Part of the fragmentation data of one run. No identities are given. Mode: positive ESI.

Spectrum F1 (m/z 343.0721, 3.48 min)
<ms2>
  <pt mz="86.0585" intensity="100"/>
  <pt mz="116.0178" intensity="56"/>
  <pt mz="118.0331" intensity="85"/>
  <pt mz="132.0441" intensity="79"/>
  <pt mz="184.0546" intensity="56"/>
  <pt mz="198.0606" intensity="68"/>
  <pt mz="212.0492" intensity="44"/>
  <pt mz="221.9686" intensity="44"/>
  <pt mz="229.0541" intensity="28"/>
  <pt mz="240.1270" intensity="72"/>
  <pt mz="241.1297" intensity="30"/>
  <pt mz="267.9515" intensity="33"/>
  <pt mz="335.0045" intensity="66"/>
  <pt mz="336.0074" intensity="25"/>
</ms2>

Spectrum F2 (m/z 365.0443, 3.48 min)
<ms2>
  <pt mz="105.0217" intensity="4"/>
  <pt mz="130.9921" intensity="5"/>
  <pt mz="148.0107" intensity="45"/>
  <pt mz="149.0144" intensity="7"/>
  <pt mz="154.0082" intensity="3"/>
  <pt mz="163.0510" intensity="4"/>
  <pt mz="241.9732" intensity="37"/>
  <pt mz="242.9754" intensity="9"/>
  <pt mz="243.9848" intensity="3"/>
  <pt mz="252.0105" intensity="7"/>
  <pt mz="300.9956" intensity="6"/>
  <pt mz="337.0638" intensity="6"/>
  <pt mz="363.0114" intensity="42"/>
  <pt mz="365.0479" intensity="100"/>
</ms2>

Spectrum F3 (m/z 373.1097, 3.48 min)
<ms2>
  <pt mz="101.0131" intensity="5"/>
  <pt mz="105.0227" intensity="8"/>
  <pt mz="145.0385" intensity="8"/>
  <pt mz="157.0312" intensity="6"/>
  <pt mz="159.0473" intensity="9"/>
  <pt mz="211.0557" intensity="7"/>
  <pt mz="213.0720" intensity="7"/>
  <pt mz="239.0744" intensity="9"/>
  <pt mz="245.0479" intensity="6"/>
  <pt mz="273.0662" intensity="7"/>
  <pt mz="337.1062" intensity="8"/>
  <pt mz="355.1073" intensity="100"/>
  <pt mz="356.1107" intensity="26"/>
  <pt mz="373.1125" intensity="27"/>
</ms2>

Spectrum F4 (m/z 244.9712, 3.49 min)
<ms2>
  <pt mz="98.0138" intensity="8"/>
  <pt mz="118.0336" intensity="50"/>
  <pt mz="120.0284" intensity="18"/>
  <pt mz="127.0549" intensity="13"/>
  <pt mz="140.0739" intensity="4"/>
  <pt mz="154.0068" intensity="8"/>
  <pt mz="198.0176" intensity="4"/>
  <pt mz="198.0951" intensity="4"/>
  <pt mz="217.0379" intensity="5"/>
  <pt mz="221.0166" intensity="3"/>
  <pt mz="224.0262" intensity="3"/>
  <pt mz="233.0257" intensity="4"/>
  <pt mz="242.0270" intensity="9"/>
  <pt mz="244.9712" intensity="100"/>
</ms2>

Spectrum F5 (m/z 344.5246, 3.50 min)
<ms2>
  <pt mz="86.0581" intensity="17"/>
  <pt mz="116.0186" intensity="23"/>
  <pt mz="118.0335" intensity="12"/>
  <pt mz="132.0413" intensity="14"/>
  <pt mz="184.0508" intensity="4"/>
  <pt mz="198.0599" intensity="6"/>
  <pt mz="221.9664" intensity="7"/>
  <pt mz="239.9736" intensity="14"/>
  <pt mz="240.1265" intensity="100"/>
  <pt mz="241.1292" intensity="12"/>
  <pt mz="335.0016" intensity="21"/>
</ms2>

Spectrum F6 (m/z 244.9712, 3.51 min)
<ms2>
  <pt mz="86.0576" intensity="2"/>
  <pt mz="118.0335" intensity="4"/>
  <pt mz="120.0260" intensity="9"/>
  <pt mz="121.0303" intensity="2"/>
  <pt mz="128.0541" intensity="1"/>
  <pt mz="145.9869" intensity="1"/>
  <pt mz="151.0195" intensity="1"/>
  <pt mz="154.0049" intensity="4"/>
  <pt mz="197.0017" intensity="2"/>
  <pt mz="198.1067" intensity="2"/>
  <pt mz="200.0007" intensity="2"/>
  <pt mz="205.0078" intensity="2"/>
  <pt mz="223.0241" intensity="1"/>
  <pt mz="244.9709" intensity="100"/>
</ms2>

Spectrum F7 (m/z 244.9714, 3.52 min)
<ms2>
  <pt mz="86.0230" intensity="3"/>
  <pt mz="98.0172" intensity="2"/>
  <pt mz="120.0273" intensity="21"/>
  <pt mz="134.0422" intensity="2"/>
  <pt mz="154.0044" intensity="8"/>
  <pt mz="156.0000" intensity="3"/>
  <pt mz="157.9439" intensity="3"/>
  <pt mz="160.9907" intensity="2"/>
  <pt mz="176.9893" intensity="4"/>
  <pt mz="181.0711" intensity="6"/>
  <pt mz="214.0078" intensity="3"/>
  <pt mz="228.0051" intensity="3"/>
  <pt mz="236.0214" intensity="3"/>
  <pt mz="244.9720" intensity="100"/>
</ms2>

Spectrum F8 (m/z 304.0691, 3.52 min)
<ms2>
  <pt mz="137.0101" intensity="3"/>
  <pt mz="162.0314" intensity="7"/>
  <pt mz="176.0039" intensity="2"/>
  <pt mz="190.0126" intensity="11"/>
  <pt mz="191.9899" intensity="2"/>
  <pt mz="208.0530" intensity="4"/>
  <pt mz="217.9946" intensity="10"/>
  <pt mz="219.0026" intensity="12"/>
  <pt mz="248.0317" intensity="54"/>
  <pt mz="249.0361" intensity="7"/>
  <pt mz="275.0414" intensity="9"/>
  <pt mz="304.0686" intensity="100"/>
</ms2>

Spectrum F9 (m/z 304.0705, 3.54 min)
<ms2>
  <pt mz="97.0210" intensity="5"/>
  <pt mz="190.0179" intensity="10"/>
  <pt mz="199.9991" intensity="5"/>
  <pt mz="208.0606" intensity="4"/>
  <pt mz="218.0042" intensity="7"/>
  <pt mz="219.0059" intensity="10"/>
  <pt mz="221.0518" intensity="5"/>
  <pt mz="233.0167" intensity="6"/>
  <pt mz="248.0294" intensity="49"/>
  <pt mz="249.0253" intensity="6"/>
  <pt mz="275.0392" intensity="6"/>
  <pt mz="276.0868" intensity="4"/>
  <pt mz="302.0135" intensity="4"/>
  <pt mz="304.0684" intensity="100"/>
</ms2>

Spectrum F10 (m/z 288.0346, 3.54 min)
<ms2>
  <pt mz="91.0149" intensity="5"/>
  <pt mz="110.0224" intensity="10"/>
  <pt mz="116.0177" intensity="5"/>
  <pt mz="129.0109" intensity="11"/>
  <pt mz="131.0264" intensity="5"/>
  <pt mz="172.0389" intensity="9"/>
  <pt mz="173.0081" intensity="9"/>
  <pt mz="186.0091" intensity="44"/>
  <pt mz="200.0196" intensity="17"/>
  <pt mz="223.0573" intensity="6"/>
  <pt mz="242.0485" intensity="100"/>
  <pt mz="243.0529" intensity="12"/>
  <pt mz="288.0326" intensity="14"/>
</ms2>

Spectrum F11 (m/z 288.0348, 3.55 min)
<ms2>
  <pt mz="110.0248" intensity="11"/>
  <pt mz="116.0184" intensity="9"/>
  <pt mz="117.0339" intensity="5"/>
  <pt mz="129.0142" intensity="6"/>
  <pt mz="130.0108" intensity="6"/>
  <pt mz="131.0275" intensity="6"/>
  <pt mz="158.0299" intensity="7"/>
  <pt mz="172.0367" intensity="24"/>
  <pt mz="186.0096" intensity="46"/>
  <pt mz="187.0146" intensity="16"/>
  <pt mz="200.0231" intensity="14"/>
  <pt mz="242.0476" intensity="100"/>
  <pt mz="243.0508" intensity="15"/>
  <pt mz="244.9896" intensity="7"/>
</ms2>

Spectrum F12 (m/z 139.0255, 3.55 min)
<ms2>
  <pt mz="101.9423" intensity="4"/>
  <pt mz="108.0242" intensity="6"/>
  <pt mz="109.0251" intensity="12"/>
  <pt mz="110.0368" intensity="6"/>
  <pt mz="111.0030" intensity="3"/>
  <pt mz="112.0475" intensity="3"/>
  <pt mz="116.9149" intensity="5"/>
  <pt mz="120.0151" intensity="5"/>
  <pt mz="121.0217" intensity="39"/>
  <pt mz="124.0092" intensity="3"/>
  <pt mz="139.0262" intensity="100"/>
</ms2>

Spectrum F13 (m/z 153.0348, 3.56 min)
<ms2>
  <pt mz="94.0217" intensity="3"/>
  <pt mz="95.0074" intensity="2"/>
  <pt mz="110.0033" intensity="2"/>
  <pt mz="113.9127" intensity="3"/>
  <pt mz="121.0281" intensity="3"/>
  <pt mz="122.0239" intensity="3"/>
  <pt mz="123.0361" intensity="15"/>
  <pt mz="124.0419" intensity="8"/>
  <pt mz="135.0285" intensity="31"/>
  <pt mz="153.0353" intensity="100"/>
</ms2>

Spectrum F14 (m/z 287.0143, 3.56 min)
<ms2>
  <pt mz="110.0233" intensity="4"/>
  <pt mz="116.0201" intensity="4"/>
  <pt mz="118.0115" intensity="2"/>
  <pt mz="130.0057" intensity="2"/>
  <pt mz="131.0120" intensity="3"/>
  <pt mz="171.0147" intensity="2"/>
  <pt mz="172.0377" intensity="3"/>
  <pt mz="186.0083" intensity="4"/>
  <pt mz="199.0014" intensity="4"/>
  <pt mz="241.0297" intensity="2"/>
  <pt mz="242.0500" intensity="10"/>
  <pt mz="244.9825" intensity="8"/>
  <pt mz="251.0423" intensity="4"/>
  <pt mz="287.0152" intensity="100"/>
</ms2>

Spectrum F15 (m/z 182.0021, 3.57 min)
<ms2>
  <pt mz="123.0628" intensity="9"/>
  <pt mz="138.0158" intensity="10"/>
  <pt mz="138.9741" intensity="8"/>
  <pt mz="140.0112" intensity="28"/>
  <pt mz="141.0051" intensity="9"/>
  <pt mz="153.0330" intensity="8"/>
  <pt mz="153.0684" intensity="29"/>
  <pt mz="154.9872" intensity="10"/>
  <pt mz="156.0783" intensity="8"/>
  <pt mz="157.0781" intensity="9"/>
  <pt mz="164.0001" intensity="21"/>
  <pt mz="165.0387" intensity="12"/>
  <pt mz="166.0494" intensity="8"/>
  <pt mz="182.0033" intensity="100"/>
</ms2>

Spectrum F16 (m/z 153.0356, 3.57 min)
<ms2>
  <pt mz="93.0201" intensity="8"/>
  <pt mz="108.0343" intensity="9"/>
  <pt mz="122.0275" intensity="11"/>
  <pt mz="123.0366" intensity="18"/>
  <pt mz="124.0250" intensity="9"/>
  <pt mz="125.0256" intensity="14"/>
  <pt mz="127.0537" intensity="8"/>
  <pt mz="133.0178" intensity="7"/>
  <pt mz="135.0310" intensity="37"/>
  <pt mz="136.0390" intensity="8"/>
  <pt mz="139.9840" intensity="7"/>
  <pt mz="139.9995" intensity="11"/>
  <pt mz="140.9991" intensity="7"/>
  <pt mz="153.0332" intensity="100"/>
</ms2>

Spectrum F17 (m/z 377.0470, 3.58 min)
<ms2>
  <pt mz="86.0591" intensity="10"/>
  <pt mz="118.0365" intensity="15"/>
  <pt mz="120.0275" intensity="95"/>
  <pt mz="121.0246" intensity="8"/>
  <pt mz="146.0025" intensity="6"/>
  <pt mz="148.0108" intensity="38"/>
  <pt mz="166.0140" intensity="100"/>
  <pt mz="184.0526" intensity="33"/>
  <pt mz="191.9925" intensity="12"/>
  <pt mz="219.9751" intensity="24"/>
  <pt mz="229.0548" intensity="31"/>
  <pt mz="287.0267" intensity="36"/>
  <pt mz="288.0301" intensity="8"/>
  <pt mz="315.0068" intensity="31"/>
</ms2>

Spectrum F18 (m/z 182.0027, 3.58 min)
<ms2>
  <pt mz="97.0313" intensity="8"/>
  <pt mz="98.9382" intensity="8"/>
  <pt mz="107.0332" intensity="7"/>
  <pt mz="109.0255" intensity="8"/>
  <pt mz="114.9562" intensity="8"/>
  <pt mz="124.0403" intensity="11"/>
  <pt mz="138.0198" intensity="7"/>
  <pt mz="138.9566" intensity="8"/>
  <pt mz="153.0714" intensity="14"/>
  <pt mz="154.0714" intensity="12"/>
  <pt mz="155.0506" intensity="14"/>
  <pt mz="164.0021" intensity="9"/>
  <pt mz="166.9694" intensity="9"/>
  <pt mz="182.0017" intensity="100"/>
</ms2>

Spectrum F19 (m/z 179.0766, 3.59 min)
<ms2>
  <pt mz="121.0206" intensity="2"/>
  <pt mz="122.0299" intensity="12"/>
  <pt mz="123.0379" intensity="24"/>
  <pt mz="135.0332" intensity="2"/>
  <pt mz="136.0395" intensity="1"/>
  <pt mz="153.0740" intensity="1"/>
  <pt mz="179.0763" intensity="100"/>
</ms2>

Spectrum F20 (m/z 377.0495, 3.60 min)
<ms2>
  <pt mz="120.0272" intensity="59"/>
  <pt mz="146.0078" intensity="13"/>
  <pt mz="148.0104" intensity="100"/>
  <pt mz="166.0153" intensity="86"/>
  <pt mz="167.0145" intensity="13"/>
  <pt mz="167.0456" intensity="22"/>
  <pt mz="184.0557" intensity="26"/>
  <pt mz="191.9930" intensity="51"/>
  <pt mz="219.9747" intensity="25"/>
  <pt mz="229.0592" intensity="26"/>
  <pt mz="241.9729" intensity="11"/>
  <pt mz="255.9756" intensity="15"/>
  <pt mz="287.0259" intensity="59"/>
  <pt mz="315.0059" intensity="33"/>
</ms2>

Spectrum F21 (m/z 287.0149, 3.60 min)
<ms2>
  <pt mz="95.9992" intensity="18"/>
  <pt mz="110.0228" intensity="31"/>
  <pt mz="113.0112" intensity="12"/>
  <pt mz="115.0071" intensity="12"/>
  <pt mz="116.0183" intensity="24"/>
  <pt mz="129.0128" intensity="12"/>
  <pt mz="131.0272" intensity="21"/>
  <pt mz="158.0258" intensity="17"/>
  <pt mz="186.0081" intensity="31"/>
  <pt mz="214.0590" intensity="11"/>
  <pt mz="229.0437" intensity="10"/>
  <pt mz="242.0507" intensity="100"/>
  <pt mz="244.9793" intensity="18"/>
  <pt mz="287.0150" intensity="33"/>
</ms2>

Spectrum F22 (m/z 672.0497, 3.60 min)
<ms2>
  <pt mz="116.0195" intensity="7"/>
  <pt mz="129.0139" intensity="5"/>
  <pt mz="156.0121" intensity="5"/>
  <pt mz="183.9953" intensity="100"/>
  <pt mz="184.9974" intensity="10"/>
  <pt mz="233.0272" intensity="22"/>
  <pt mz="261.0098" intensity="25"/>
  <pt mz="269.0471" intensity="16"/>
  <pt mz="297.0308" intensity="32"/>
  <pt mz="298.0346" intensity="5"/>
  <pt mz="376.0238" intensity="59"/>
  <pt mz="377.0280" intensity="12"/>
</ms2>

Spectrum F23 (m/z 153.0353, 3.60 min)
<ms2>
  <pt mz="83.0282" intensity="8"/>
  <pt mz="92.9924" intensity="6"/>
  <pt mz="98.0167" intensity="5"/>
  <pt mz="107.0135" intensity="5"/>
  <pt mz="110.0139" intensity="2"/>
  <pt mz="112.0162" intensity="6"/>
  <pt mz="113.0154" intensity="5"/>
  <pt mz="116.9916" intensity="4"/>
  <pt mz="122.0319" intensity="15"/>
  <pt mz="123.0378" intensity="49"/>
  <pt mz="124.0396" intensity="6"/>
  <pt mz="135.0343" intensity="16"/>
  <pt mz="138.0169" intensity="17"/>
  <pt mz="153.0350" intensity="100"/>
</ms2>

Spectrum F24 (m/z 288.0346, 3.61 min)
<ms2>
  <pt mz="110.0228" intensity="14"/>
  <pt mz="116.0169" intensity="14"/>
  <pt mz="117.0236" intensity="10"/>
  <pt mz="129.0115" intensity="19"/>
  <pt mz="131.0302" intensity="7"/>
  <pt mz="142.9945" intensity="8"/>
  <pt mz="172.0330" intensity="9"/>
  <pt mz="174.0155" intensity="9"/>
  <pt mz="200.0183" intensity="16"/>
  <pt mz="223.0615" intensity="7"/>
  <pt mz="242.0484" intensity="100"/>
  <pt mz="243.0547" intensity="16"/>
  <pt mz="251.0423" intensity="13"/>
  <pt mz="288.0318" intensity="23"/>
</ms2>

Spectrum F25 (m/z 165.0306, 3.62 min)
<ms2>
  <pt mz="107.0319" intensity="7"/>
  <pt mz="119.9896" intensity="9"/>
  <pt mz="120.0296" intensity="13"/>
  <pt mz="121.0333" intensity="7"/>
  <pt mz="122.0383" intensity="10"/>
  <pt mz="123.0397" intensity="30"/>
  <pt mz="124.0160" intensity="6"/>
  <pt mz="134.0138" intensity="8"/>
  <pt mz="137.0472" intensity="19"/>
  <pt mz="143.9364" intensity="8"/>
  <pt mz="144.9880" intensity="8"/>
  <pt mz="147.0280" intensity="11"/>
  <pt mz="149.9865" intensity="7"/>
  <pt mz="165.0286" intensity="100"/>
</ms2>

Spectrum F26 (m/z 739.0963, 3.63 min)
<ms2>
  <pt mz="183.0708" intensity="15"/>
  <pt mz="187.9643" intensity="21"/>
  <pt mz="205.9654" intensity="25"/>
  <pt mz="211.0525" intensity="13"/>
  <pt mz="229.0564" intensity="100"/>
  <pt mz="230.0580" intensity="13"/>
  <pt mz="273.0181" intensity="33"/>
  <pt mz="274.0199" intensity="6"/>
  <pt mz="300.9987" intensity="17"/>
  <pt mz="398.0103" intensity="27"/>
  <pt mz="399.0146" intensity="5"/>
  <pt mz="439.1035" intensity="30"/>
  <pt mz="440.1044" intensity="10"/>
  <pt mz="511.0435" intensity="15"/>
</ms2>

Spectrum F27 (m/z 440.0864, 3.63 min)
<ms2>
  <pt mz="81.0331" intensity="7"/>
  <pt mz="86.0597" intensity="16"/>
  <pt mz="104.0611" intensity="52"/>
  <pt mz="124.9454" intensity="24"/>
  <pt mz="161.0618" intensity="6"/>
  <pt mz="183.9947" intensity="79"/>
  <pt mz="185.0525" intensity="6"/>
  <pt mz="189.0757" intensity="8"/>
  <pt mz="278.9203" intensity="7"/>
  <pt mz="281.0273" intensity="7"/>
  <pt mz="422.0921" intensity="11"/>
  <pt mz="427.0345" intensity="17"/>
  <pt mz="428.0431" intensity="11"/>
  <pt mz="440.0873" intensity="100"/>
</ms2>

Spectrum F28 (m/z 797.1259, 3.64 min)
<ms2>
  <pt mz="140.9566" intensity="34"/>
  <pt mz="149.0681" intensity="14"/>
  <pt mz="158.9576" intensity="12"/>
  <pt mz="162.9899" intensity="18"/>
  <pt mz="175.0756" intensity="10"/>
  <pt mz="176.9635" intensity="10"/>
  <pt mz="203.0912" intensity="16"/>
  <pt mz="229.0963" intensity="11"/>
  <pt mz="423.1797" intensity="70"/>
  <pt mz="424.1873" intensity="21"/>
  <pt mz="441.1834" intensity="100"/>
  <pt mz="442.1868" intensity="21"/>
  <pt mz="599.1336" intensity="17"/>
  <pt mz="797.1215" intensity="10"/>
</ms2>

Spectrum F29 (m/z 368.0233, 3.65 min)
<ms2>
  <pt mz="86.0562" intensity="18"/>
  <pt mz="125.0527" intensity="21"/>
  <pt mz="166.0148" intensity="25"/>
  <pt mz="184.0198" intensity="39"/>
  <pt mz="195.0277" intensity="32"/>
  <pt mz="205.9697" intensity="36"/>
  <pt mz="216.9804" intensity="27"/>
  <pt mz="229.0574" intensity="51"/>
  <pt mz="231.0275" intensity="23"/>
  <pt mz="250.9942" intensity="100"/>
  <pt mz="251.9942" intensity="42"/>
  <pt mz="256.9389" intensity="16"/>
  <pt mz="273.0168" intensity="60"/>
  <pt mz="274.0144" intensity="15"/>
</ms2>

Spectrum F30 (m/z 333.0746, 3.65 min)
<ms2>
  <pt mz="86.0571" intensity="6"/>
  <pt mz="174.0535" intensity="20"/>
  <pt mz="220.0393" intensity="100"/>
  <pt mz="221.0406" intensity="10"/>
  <pt mz="316.9582" intensity="9"/>
  <pt mz="333.0760" intensity="7"/>
</ms2>

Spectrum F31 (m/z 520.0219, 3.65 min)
<ms2>
  <pt mz="86.0593" intensity="5"/>
  <pt mz="136.0179" intensity="6"/>
  <pt mz="221.0710" intensity="5"/>
  <pt mz="229.0615" intensity="3"/>
  <pt mz="245.9733" intensity="3"/>
  <pt mz="249.0521" intensity="10"/>
  <pt mz="274.9955" intensity="2"/>
  <pt mz="357.9907" intensity="3"/>
  <pt mz="402.0110" intensity="3"/>
  <pt mz="463.5026" intensity="33"/>
  <pt mz="464.0068" intensity="18"/>
  <pt mz="464.5025" intensity="11"/>
  <pt mz="485.0256" intensity="2"/>
  <pt mz="520.0221" intensity="100"/>
</ms2>

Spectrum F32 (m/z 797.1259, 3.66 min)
<ms2>
  <pt mz="95.0444" intensity="13"/>
  <pt mz="140.9558" intensity="70"/>
  <pt mz="158.9614" intensity="18"/>
  <pt mz="162.9858" intensity="18"/>
  <pt mz="175.0752" intensity="17"/>
  <pt mz="189.0795" intensity="15"/>
  <pt mz="203.0889" intensity="21"/>
  <pt mz="405.1766" intensity="14"/>
  <pt mz="423.1797" intensity="70"/>
  <pt mz="424.1804" intensity="28"/>
  <pt mz="441.1847" intensity="100"/>
  <pt mz="442.1860" intensity="27"/>
  <pt mz="599.1374" intensity="28"/>
  <pt mz="797.1251" intensity="14"/>
</ms2>

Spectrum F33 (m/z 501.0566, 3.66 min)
<ms2>
  <pt mz="118.9966" intensity="7"/>
  <pt mz="120.0273" intensity="8"/>
  <pt mz="136.0169" intensity="100"/>
  <pt mz="137.0196" intensity="12"/>
  <pt mz="155.0164" intensity="5"/>
  <pt mz="217.0412" intensity="10"/>
  <pt mz="229.0566" intensity="25"/>
  <pt mz="245.0246" intensity="8"/>
  <pt mz="286.0537" intensity="4"/>
  <pt mz="375.0270" intensity="6"/>
  <pt mz="383.0625" intensity="22"/>
  <pt mz="384.0719" intensity="4"/>
  <pt mz="399.0307" intensity="12"/>
</ms2>

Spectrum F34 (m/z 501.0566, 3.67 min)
<ms2>
  <pt mz="86.0596" intensity="8"/>
  <pt mz="127.0319" intensity="4"/>
  <pt mz="136.0165" intensity="100"/>
  <pt mz="137.0199" intensity="11"/>
  <pt mz="155.0130" intensity="8"/>
  <pt mz="184.0503" intensity="4"/>
  <pt mz="229.0555" intensity="22"/>
  <pt mz="245.0276" intensity="5"/>
  <pt mz="246.0291" intensity="5"/>
  <pt mz="286.0493" intensity="6"/>
  <pt mz="383.0632" intensity="34"/>
  <pt mz="384.0696" intensity="10"/>
  <pt mz="399.0323" intensity="13"/>
  <pt mz="400.0342" intensity="8"/>
</ms2>

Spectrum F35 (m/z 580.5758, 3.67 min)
<ms2>
  <pt mz="86.0587" intensity="4"/>
  <pt mz="101.0294" intensity="5"/>
  <pt mz="120.0283" intensity="7"/>
  <pt mz="179.0783" intensity="13"/>
  <pt mz="207.0595" intensity="28"/>
  <pt mz="217.0433" intensity="5"/>
  <pt mz="227.0056" intensity="9"/>
  <pt mz="235.0439" intensity="100"/>
  <pt mz="236.0455" intensity="14"/>
  <pt mz="245.0257" intensity="5"/>
  <pt mz="324.0338" intensity="4"/>
  <pt mz="342.0370" intensity="7"/>
  <pt mz="344.0345" intensity="24"/>
  <pt mz="345.0474" intensity="5"/>
</ms2>

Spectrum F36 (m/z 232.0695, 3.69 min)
<ms2>
  <pt mz="86.0625" intensity="5"/>
  <pt mz="91.0111" intensity="4"/>
  <pt mz="98.0184" intensity="6"/>
  <pt mz="98.0537" intensity="5"/>
  <pt mz="116.0028" intensity="4"/>
  <pt mz="119.0321" intensity="27"/>
  <pt mz="154.8748" intensity="6"/>
  <pt mz="156.0138" intensity="6"/>
  <pt mz="187.9900" intensity="4"/>
  <pt mz="201.0121" intensity="13"/>
  <pt mz="207.0195" intensity="5"/>
  <pt mz="208.9893" intensity="7"/>
  <pt mz="210.9521" intensity="6"/>
  <pt mz="232.0704" intensity="100"/>
</ms2>

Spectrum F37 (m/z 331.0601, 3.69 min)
<ms2>
  <pt mz="98.9411" intensity="100"/>
  <pt mz="115.0042" intensity="6"/>
  <pt mz="118.0138" intensity="12"/>
  <pt mz="132.0241" intensity="12"/>
  <pt mz="145.9947" intensity="19"/>
  <pt mz="159.0228" intensity="36"/>
  <pt mz="169.9846" intensity="7"/>
  <pt mz="174.9179" intensity="13"/>
  <pt mz="176.9143" intensity="11"/>
  <pt mz="187.9905" intensity="79"/>
  <pt mz="188.9931" intensity="8"/>
  <pt mz="205.0087" intensity="58"/>
  <pt mz="206.0115" intensity="7"/>
  <pt mz="285.0710" intensity="11"/>
</ms2>

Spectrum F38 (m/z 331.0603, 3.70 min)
<ms2>
  <pt mz="98.9412" intensity="100"/>
  <pt mz="118.0145" intensity="8"/>
  <pt mz="127.0572" intensity="10"/>
  <pt mz="130.0091" intensity="12"/>
  <pt mz="145.9974" intensity="30"/>
  <pt mz="159.0234" intensity="55"/>
  <pt mz="169.9891" intensity="7"/>
  <pt mz="174.9168" intensity="16"/>
  <pt mz="176.9120" intensity="11"/>
  <pt mz="187.9914" intensity="92"/>
  <pt mz="188.9923" intensity="9"/>
  <pt mz="205.0123" intensity="67"/>
  <pt mz="206.0074" intensity="7"/>
  <pt mz="285.0720" intensity="10"/>
</ms2>

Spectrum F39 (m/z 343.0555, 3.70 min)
<ms2>
  <pt mz="98.9417" intensity="8"/>
  <pt mz="110.0241" intensity="7"/>
  <pt mz="148.0113" intensity="100"/>
  <pt mz="149.0130" intensity="6"/>
  <pt mz="162.0218" intensity="7"/>
  <pt mz="174.9196" intensity="5"/>
  <pt mz="208.0097" intensity="16"/>
  <pt mz="222.0188" intensity="30"/>
  <pt mz="250.8872" intensity="4"/>
  <pt mz="343.0559" intensity="38"/>
</ms2>

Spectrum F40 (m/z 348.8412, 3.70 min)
<ms2>
  <pt mz="129.0119" intensity="11"/>
  <pt mz="152.9859" intensity="8"/>
  <pt mz="183.9976" intensity="100"/>
  <pt mz="184.9980" intensity="24"/>
  <pt mz="185.0223" intensity="9"/>
  <pt mz="205.0645" intensity="9"/>
  <pt mz="216.9987" intensity="8"/>
  <pt mz="272.8652" intensity="10"/>
  <pt mz="300.9778" intensity="8"/>
  <pt mz="301.0202" intensity="9"/>
  <pt mz="305.0345" intensity="14"/>
  <pt mz="306.0352" intensity="8"/>
  <pt mz="321.2464" intensity="9"/>
  <pt mz="348.8436" intensity="23"/>
</ms2>

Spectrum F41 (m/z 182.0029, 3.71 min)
<ms2>
  <pt mz="110.0254" intensity="10"/>
  <pt mz="122.0101" intensity="12"/>
  <pt mz="125.0173" intensity="10"/>
  <pt mz="137.0692" intensity="11"/>
  <pt mz="138.0109" intensity="21"/>
  <pt mz="140.0121" intensity="10"/>
  <pt mz="151.9725" intensity="10"/>
  <pt mz="153.0723" intensity="20"/>
  <pt mz="156.0685" intensity="14"/>
  <pt mz="161.9793" intensity="10"/>
  <pt mz="164.0051" intensity="22"/>
  <pt mz="166.9944" intensity="17"/>
  <pt mz="171.9790" intensity="13"/>
  <pt mz="182.0036" intensity="100"/>
</ms2>

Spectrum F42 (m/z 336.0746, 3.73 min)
<ms2>
  <pt mz="118.9976" intensity="11"/>
  <pt mz="122.9894" intensity="9"/>
  <pt mz="136.0174" intensity="98"/>
  <pt mz="137.0181" intensity="7"/>
  <pt mz="146.9806" intensity="4"/>
  <pt mz="155.0769" intensity="7"/>
  <pt mz="164.9828" intensity="34"/>
  <pt mz="182.0035" intensity="100"/>
  <pt mz="183.0076" intensity="9"/>
</ms2>

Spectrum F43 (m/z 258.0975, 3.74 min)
<ms2>
  <pt mz="86.0588" intensity="58"/>
  <pt mz="87.0617" intensity="5"/>
  <pt mz="127.0567" intensity="17"/>
  <pt mz="132.0452" intensity="100"/>
  <pt mz="133.0464" intensity="5"/>
</ms2>

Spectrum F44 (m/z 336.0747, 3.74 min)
<ms2>
  <pt mz="118.9971" intensity="10"/>
  <pt mz="122.9902" intensity="12"/>
  <pt mz="136.0178" intensity="72"/>
  <pt mz="137.0206" intensity="8"/>
  <pt mz="155.0762" intensity="8"/>
  <pt mz="164.9850" intensity="32"/>
  <pt mz="182.0042" intensity="100"/>
  <pt mz="183.0049" intensity="7"/>
</ms2>

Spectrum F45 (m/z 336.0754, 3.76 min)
<ms2>
  <pt mz="91.0148" intensity="6"/>
  <pt mz="95.0437" intensity="5"/>
  <pt mz="118.9998" intensity="4"/>
  <pt mz="122.9914" intensity="17"/>
  <pt mz="136.0180" intensity="100"/>
  <pt mz="137.0211" intensity="9"/>
  <pt mz="146.9811" intensity="6"/>
  <pt mz="155.0764" intensity="6"/>
  <pt mz="164.9855" intensity="30"/>
  <pt mz="182.0041" intensity="95"/>
  <pt mz="183.0069" intensity="7"/>
</ms2>

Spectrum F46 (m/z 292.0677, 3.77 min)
<ms2>
  <pt mz="120.0292" intensity="100"/>
  <pt mz="121.0316" intensity="11"/>
  <pt mz="127.0571" intensity="8"/>
  <pt mz="166.0157" intensity="99"/>
  <pt mz="167.0177" intensity="10"/>
</ms2>

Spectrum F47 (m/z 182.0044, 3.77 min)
<ms2>
  <pt mz="84.9265" intensity="9"/>
  <pt mz="97.0351" intensity="15"/>
  <pt mz="98.9394" intensity="15"/>
  <pt mz="104.9878" intensity="100"/>
  <pt mz="110.0206" intensity="8"/>
  <pt mz="123.0396" intensity="9"/>
  <pt mz="128.0001" intensity="9"/>
  <pt mz="135.0400" intensity="12"/>
  <pt mz="140.0050" intensity="8"/>
  <pt mz="153.0322" intensity="10"/>
  <pt mz="153.0766" intensity="23"/>
  <pt mz="155.0479" intensity="9"/>
  <pt mz="163.0156" intensity="11"/>
  <pt mz="182.0017" intensity="68"/>
</ms2>

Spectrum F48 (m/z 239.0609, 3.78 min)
<ms2>
  <pt mz="110.9949" intensity="6"/>
  <pt mz="125.9984" intensity="11"/>
  <pt mz="134.8766" intensity="11"/>
  <pt mz="138.9475" intensity="9"/>
  <pt mz="156.0325" intensity="10"/>
  <pt mz="174.0583" intensity="6"/>
  <pt mz="178.0202" intensity="5"/>
  <pt mz="180.9956" intensity="6"/>
  <pt mz="185.1138" intensity="14"/>
  <pt mz="197.0412" intensity="6"/>
  <pt mz="203.9876" intensity="12"/>
  <pt mz="208.8873" intensity="7"/>
  <pt mz="229.9277" intensity="8"/>
  <pt mz="239.0573" intensity="100"/>
</ms2>

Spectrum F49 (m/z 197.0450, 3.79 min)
<ms2>
  <pt mz="91.0131" intensity="2"/>
  <pt mz="98.0176" intensity="11"/>
  <pt mz="100.0304" intensity="4"/>
  <pt mz="124.0566" intensity="8"/>
  <pt mz="136.9934" intensity="2"/>
  <pt mz="141.0785" intensity="5"/>
  <pt mz="152.0365" intensity="2"/>
  <pt mz="153.0009" intensity="3"/>
  <pt mz="154.0093" intensity="18"/>
  <pt mz="169.0648" intensity="11"/>
  <pt mz="170.0654" intensity="3"/>
  <pt mz="179.0401" intensity="2"/>
  <pt mz="180.0317" intensity="2"/>
  <pt mz="197.0463" intensity="100"/>
</ms2>

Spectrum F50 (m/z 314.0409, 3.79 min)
<ms2>
  <pt mz="122.9541" intensity="3"/>
  <pt mz="187.9905" intensity="11"/>
  <pt mz="199.9901" intensity="3"/>
  <pt mz="211.0202" intensity="3"/>
  <pt mz="213.9722" intensity="6"/>
  <pt mz="241.9816" intensity="12"/>
  <pt mz="242.9888" intensity="9"/>
  <pt mz="251.9632" intensity="5"/>
  <pt mz="252.9764" intensity="3"/>
  <pt mz="270.9734" intensity="18"/>
  <pt mz="273.0070" intensity="3"/>
  <pt mz="274.0490" intensity="3"/>
  <pt mz="288.9796" intensity="16"/>
  <pt mz="314.0401" intensity="100"/>
</ms2>

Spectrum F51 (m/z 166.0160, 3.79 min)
<ms2>
  <pt mz="84.9231" intensity="13"/>
  <pt mz="120.0295" intensity="100"/>
  <pt mz="121.0295" intensity="8"/>
  <pt mz="123.0402" intensity="15"/>
  <pt mz="135.0359" intensity="6"/>
  <pt mz="139.0179" intensity="6"/>
  <pt mz="139.0652" intensity="6"/>
  <pt mz="149.0441" intensity="9"/>
  <pt mz="166.0195" intensity="19"/>
</ms2>

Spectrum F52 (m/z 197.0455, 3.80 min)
<ms2>
  <pt mz="98.0167" intensity="6"/>
  <pt mz="99.0131" intensity="2"/>
  <pt mz="100.0324" intensity="4"/>
  <pt mz="113.0174" intensity="2"/>
  <pt mz="121.0278" intensity="3"/>
  <pt mz="123.0334" intensity="2"/>
  <pt mz="124.0581" intensity="11"/>
  <pt mz="125.0220" intensity="3"/>
  <pt mz="132.9932" intensity="2"/>
  <pt mz="153.0888" intensity="3"/>
  <pt mz="154.0088" intensity="16"/>
  <pt mz="169.0613" intensity="12"/>
  <pt mz="180.0254" intensity="5"/>
  <pt mz="197.0450" intensity="100"/>
</ms2>

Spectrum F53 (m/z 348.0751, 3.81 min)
<ms2>
  <pt mz="74.9939" intensity="8"/>
  <pt mz="102.0123" intensity="12"/>
  <pt mz="120.0313" intensity="5"/>
  <pt mz="132.0141" intensity="10"/>
  <pt mz="148.9628" intensity="11"/>
  <pt mz="165.9838" intensity="100"/>
  <pt mz="166.9878" intensity="16"/>
  <pt mz="182.1151" intensity="4"/>
  <pt mz="208.1206" intensity="13"/>
  <pt mz="238.1153" intensity="20"/>
  <pt mz="284.1019" intensity="96"/>
  <pt mz="285.1045" intensity="19"/>
  <pt mz="348.0721" intensity="10"/>
</ms2>

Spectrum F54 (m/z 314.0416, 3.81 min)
<ms2>
  <pt mz="74.8983" intensity="8"/>
  <pt mz="106.0205" intensity="7"/>
  <pt mz="109.0548" intensity="6"/>
  <pt mz="130.0149" intensity="7"/>
  <pt mz="176.9628" intensity="7"/>
  <pt mz="189.9879" intensity="9"/>
  <pt mz="215.9965" intensity="7"/>
  <pt mz="241.9825" intensity="19"/>
  <pt mz="242.9874" intensity="29"/>
  <pt mz="250.9896" intensity="7"/>
  <pt mz="252.9754" intensity="15"/>
  <pt mz="270.9701" intensity="37"/>
  <pt mz="288.9787" intensity="21"/>
  <pt mz="314.0392" intensity="100"/>
</ms2>

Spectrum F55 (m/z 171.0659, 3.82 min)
<ms2>
  <pt mz="83.0512" intensity="15"/>
  <pt mz="87.0159" intensity="9"/>
  <pt mz="93.0156" intensity="7"/>
  <pt mz="95.0452" intensity="11"/>
  <pt mz="97.0215" intensity="15"/>
  <pt mz="111.0351" intensity="8"/>
  <pt mz="111.0673" intensity="38"/>
  <pt mz="121.9607" intensity="7"/>
  <pt mz="135.0583" intensity="50"/>
  <pt mz="136.0647" intensity="17"/>
  <pt mz="146.9729" intensity="13"/>
  <pt mz="153.0645" intensity="100"/>
  <pt mz="154.0694" intensity="18"/>
  <pt mz="171.0629" intensity="21"/>
</ms2>

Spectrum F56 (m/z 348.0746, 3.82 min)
<ms2>
  <pt mz="120.0116" intensity="6"/>
  <pt mz="148.9656" intensity="15"/>
  <pt mz="165.9823" intensity="87"/>
  <pt mz="166.9904" intensity="11"/>
  <pt mz="208.1206" intensity="8"/>
  <pt mz="218.0035" intensity="13"/>
  <pt mz="234.0540" intensity="5"/>
  <pt mz="238.1104" intensity="5"/>
  <pt mz="245.0232" intensity="6"/>
  <pt mz="284.1024" intensity="100"/>
  <pt mz="285.1064" intensity="19"/>
  <pt mz="301.0019" intensity="7"/>
  <pt mz="304.9948" intensity="6"/>
  <pt mz="348.0704" intensity="15"/>
</ms2>

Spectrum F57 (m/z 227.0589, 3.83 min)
<ms2>
  <pt mz="119.0364" intensity="1"/>
  <pt mz="121.0249" intensity="11"/>
  <pt mz="133.0462" intensity="1"/>
  <pt mz="139.0278" intensity="2"/>
  <pt mz="142.0189" intensity="1"/>
  <pt mz="157.0351" intensity="2"/>
  <pt mz="171.0347" intensity="1"/>
  <pt mz="181.0219" intensity="1"/>
  <pt mz="195.0082" intensity="1"/>
  <pt mz="197.0270" intensity="2"/>
  <pt mz="198.0316" intensity="1"/>
  <pt mz="211.0339" intensity="3"/>
  <pt mz="212.0387" intensity="2"/>
  <pt mz="227.0593" intensity="100"/>
</ms2>

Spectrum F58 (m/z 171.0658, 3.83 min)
<ms2>
  <pt mz="93.0293" intensity="12"/>
  <pt mz="95.0425" intensity="29"/>
  <pt mz="96.9648" intensity="13"/>
  <pt mz="97.0216" intensity="11"/>
  <pt mz="101.0177" intensity="33"/>
  <pt mz="109.0537" intensity="14"/>
  <pt mz="111.0342" intensity="12"/>
  <pt mz="111.0698" intensity="40"/>
  <pt mz="118.9512" intensity="15"/>
  <pt mz="129.0373" intensity="11"/>
  <pt mz="135.0638" intensity="76"/>
  <pt mz="148.9466" intensity="13"/>
  <pt mz="153.0618" intensity="100"/>
  <pt mz="157.9560" intensity="11"/>
</ms2>

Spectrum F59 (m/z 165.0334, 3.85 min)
<ms2>
  <pt mz="84.9228" intensity="35"/>
  <pt mz="96.0389" intensity="13"/>
  <pt mz="120.0291" intensity="14"/>
  <pt mz="121.0626" intensity="14"/>
  <pt mz="122.0289" intensity="25"/>
  <pt mz="123.0385" intensity="24"/>
  <pt mz="124.0120" intensity="10"/>
  <pt mz="124.0314" intensity="8"/>
  <pt mz="135.0345" intensity="9"/>
  <pt mz="137.0455" intensity="17"/>
  <pt mz="139.0682" intensity="10"/>
  <pt mz="147.0305" intensity="15"/>
  <pt mz="161.9243" intensity="8"/>
  <pt mz="165.0348" intensity="100"/>
</ms2>

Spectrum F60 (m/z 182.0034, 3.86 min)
<ms2>
  <pt mz="98.9427" intensity="17"/>
  <pt mz="113.9215" intensity="12"/>
  <pt mz="123.0393" intensity="19"/>
  <pt mz="127.0633" intensity="14"/>
  <pt mz="139.0276" intensity="13"/>
  <pt mz="152.0284" intensity="14"/>
  <pt mz="153.0592" intensity="12"/>
  <pt mz="153.0766" intensity="46"/>
  <pt mz="154.9840" intensity="12"/>
  <pt mz="155.0562" intensity="24"/>
  <pt mz="164.0131" intensity="13"/>
  <pt mz="164.9363" intensity="16"/>
  <pt mz="168.9861" intensity="14"/>
  <pt mz="182.0049" intensity="100"/>
</ms2>

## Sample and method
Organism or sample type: Escherichia coli
Instrument: maXis 4G
Preparation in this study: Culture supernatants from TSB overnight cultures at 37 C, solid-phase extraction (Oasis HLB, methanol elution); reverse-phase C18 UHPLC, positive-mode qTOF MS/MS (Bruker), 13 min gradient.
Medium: tryptic soy broth
Material: culture supernatant
Extract: solid-phase extraction, methanol eluate
Title: AMG Bloom Attack
Accession: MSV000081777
